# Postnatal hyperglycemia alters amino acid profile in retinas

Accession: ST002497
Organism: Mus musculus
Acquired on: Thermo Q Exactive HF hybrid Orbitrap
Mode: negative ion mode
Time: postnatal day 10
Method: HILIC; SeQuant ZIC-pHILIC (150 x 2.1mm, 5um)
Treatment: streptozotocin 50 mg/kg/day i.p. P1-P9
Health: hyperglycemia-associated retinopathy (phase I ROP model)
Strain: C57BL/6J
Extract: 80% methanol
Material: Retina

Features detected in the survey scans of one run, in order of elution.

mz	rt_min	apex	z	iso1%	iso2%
285.0451	10.27	4.5e4	-	-	-
98.9837	10.27	3.3e4	-	-	-
229.0567	10.27	3.2e4	-	-	-
136.8905	10.27	2.6e4	-	-	-
222.8582	10.27	2.2e4	-	-	-
204.0037	10.27	2.1e4	-	-	-
308.9303	10.27	2.1e4	-	-	-
346.0719	10.27	1.9e4	-	-	-
82.9529	10.29	7.1e4	-	-	-
169.8326	10.29	4.0e4	-	-	-
84.9500	10.29	2.9e4	-	-	-
366.0570	10.29	2.7e4	-	-	-
319.0027	10.29	2.5e4	-	-	-
156.9996	10.29	2.4e4	-	-	-
259.1043	10.29	2.2e4	-	-	-
138.8590	10.29	2.1e4	-	-	-
256.0492	10.31	9.1e4	1	11	-
274.9808	10.31	3.3e4	-	-	-
272.9531	10.31	3.0e4	-	-	-
165.0329	10.31	2.2e4	-	-	-
274.9509	10.31	2.1e4	-	-	-
214.9946	10.34	1.4e5	-	-	-
227.0582	10.34	1.1e5	-	-	-
185.0115	10.34	5.9e4	-	-	-
216.9916	10.34	4.3e4	-	-	-
191.0664	10.34	4.0e4	-	-	-
236.9765	10.34	2.4e4	-	-	-
187.0601	10.34	2.3e4	-	-	-
281.0268	10.34	1.9e4	-	-	-
257.8187	10.36	3.7e4	-	-	-
371.1362	10.36	3.3e4	-	-	-
239.0295	10.36	2.1e4	-	-	-
97.0031	10.38	1.1e5	-	-	-
255.8216	10.38	2.6e4	-	-	-
331.5547	10.38	1.9e4	2	32	-
179.0176	10.40	6.5e4	-	-	-
124.9997	10.40	5.9e4	-	-	-
241.0185	10.40	4.0e4	-	-	-
337.0623	10.40	3.1e4	-	-	-
159.0650	10.40	2.1e4	-	-	-
203.0529	10.43	7.5e4	-	-	-
219.0106	10.43	2.4e4	-	-	-
284.9826	10.43	2.2e4	-	-	-
125.8979	10.45	8.0e4	-	-	-
664.1180	10.45	5.0e4	1	27	-
172.9570	10.48	1.7e5	-	-	-
125.8991	10.48	1.3e5	-	-	-
239.1144	10.48	8.1e4	1	14	-
127.8961	10.48	5.0e4	-	-	-
344.1096	10.48	4.1e4	-	-	-
162.9590	10.48	3.4e4	-	-	-
166.9563	10.48	2.7e4	-	-	-
156.9420	10.48	2.3e4	-	-	-
184.9670	10.48	2.1e4	-	-	-
154.9462	10.48	2.1e4	-	-	-
173.9565	10.48	1.8e4	-	-	-
365.0359	10.50	1.1e5	1	15	-
154.0264	10.50	7.3e4	-	-	-
211.0006	10.50	5.0e4	-	-	-
194.9903	10.50	3.7e4	-	-	-
195.0986	10.50	3.3e4	-	-	-
122.9664	10.50	3.3e4	-	-	-
188.9385	10.50	3.3e4	-	-	-
195.0018	10.50	3.3e4	-	-	-
194.9390	10.50	2.3e4	-	-	-
223.7976	10.50	1.8e4	-	-	-
211.0829	10.52	4.0e4	-	-	-
90.9702	10.55	1.4e5	-	-	-
347.0254	10.55	1.3e5	1	15	-
364.0520	10.55	2.7e4	-	-	-
263.0704	10.55	1.9e4	-	-	-
171.0666	10.55	1.9e4	-	-	-
203.0099	10.55	1.8e4	-	-	-
145.0509	10.57	4.5e4	-	-	-
94.9627	10.57	3.3e4	-	-	-
163.0615	10.57	3.2e4	-	-	-
435.1353	10.57	3.2e4	-	-	-
302.0725	10.57	3.1e4	-	-	-
148.0505	10.57	2.1e4	-	-	-
132.0555	10.59	6.0e4	-	-	-
92.0242	10.59	4.5e4	-	-	-
206.0484	10.59	3.8e4	-	-	-
131.0351	10.59	3.0e4	-	-	-
130.0134	10.59	2.5e4	-	-	-
405.1248	10.59	2.4e4	-	-	-
134.0348	10.59	2.0e4	-	-	-
165.0009	10.59	1.9e4	-	-	-
85.0283	10.62	1.2e5	-	-	-
239.0766	10.62	1.0e5	1	10	-
368.0373	10.62	9.3e4	1	12	-
381.0309	10.62	8.4e4	1	19	-
353.0723	10.62	7.5e4	-	-	-
766.1086	10.62	6.1e4	1	29	-
149.0443	10.62	4.6e4	-	-	-
141.0158	10.62	4.0e4	-	-	-
421.1132	10.62	3.2e4	-	-	-
195.1000	10.62	3.0e4	-	-	-
153.0158	10.62	3.0e4	-	-	-
431.1039	10.62	2.8e4	-	-	-
225.0180	10.62	2.4e4	-	-	-
